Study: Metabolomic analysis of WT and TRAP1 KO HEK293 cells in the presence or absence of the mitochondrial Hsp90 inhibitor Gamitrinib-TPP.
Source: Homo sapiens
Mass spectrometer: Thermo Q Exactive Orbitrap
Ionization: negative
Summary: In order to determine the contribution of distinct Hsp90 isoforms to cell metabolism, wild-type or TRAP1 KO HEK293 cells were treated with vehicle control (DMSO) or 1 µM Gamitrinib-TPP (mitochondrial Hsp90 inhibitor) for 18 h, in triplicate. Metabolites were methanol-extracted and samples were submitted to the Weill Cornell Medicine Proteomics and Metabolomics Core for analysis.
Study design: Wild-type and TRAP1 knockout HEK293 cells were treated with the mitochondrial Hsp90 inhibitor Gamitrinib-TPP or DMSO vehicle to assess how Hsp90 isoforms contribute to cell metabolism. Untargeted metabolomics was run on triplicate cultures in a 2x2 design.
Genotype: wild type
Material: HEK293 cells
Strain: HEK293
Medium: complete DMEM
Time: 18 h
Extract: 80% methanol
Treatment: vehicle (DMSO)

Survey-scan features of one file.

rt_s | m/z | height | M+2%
723 | 257.176 | 6.0e4 | -
723 | 145.026 | 5.3e4 | -
723 | 165.041 | 4.8e4 | -
723 | 299.006 | 4.6e4 | -
723 | 406.086 | 3.7e4 | -
723 | 428.068 | 3.5e4 | -
723 | 226.057 | 3.3e4 | -
725 | 83.025 | 5.0e5 | -
725 | 223.020 | 4.6e5 | -
725 | 242.052 | 3.8e5 | -
725 | 222.062 | 3.2e5 | -
725 | 217.036 | 2.5e5 | -
725 | 382.052 | 1.4e5 | -
725 | 125.025 | 1.3e5 | -
725 | 360.011 | 1.3e5 | -
725 | 269.089 | 9.8e4 | -
725 | 215.042 | 8.8e4 | -
725 | 293.010 | 7.3e4 | -
725 | 306.050 | 6.2e4 | -
725 | 172.062 | 5.4e4 | -
725 | 292.042 | 5.3e4 | -
725 | 214.949 | 5.3e4 | -
725 | 349.162 | 5.0e4 | -
725 | 262.955 | 4.2e4 | -
725 | 233.155 | 4.2e4 | -
725 | 274.992 | 4.1e4 | -
725 | 82.030 | 4.0e4 | -
725 | 156.013 | 3.6e4 | -
725 | 219.087 | 3.6e4 | -
725 | 464.055 | 3.5e4 | -
725 | 139.040 | 3.3e4 | -
726 | 156.991 | 4.9e5 | -
726 | 359.120 | 3.6e5 | -
726 | 174.955 | 2.0e5 | -
726 | 298.115 | 1.9e5 | -
726 | 175.061 | 1.8e5 | -
726 | 116.929 | 1.4e5 | -
726 | 305.023 | 1.3e5 | -
726 | 95.976 | 1.3e5 | -
726 | 221.012 | 1.1e5 | -
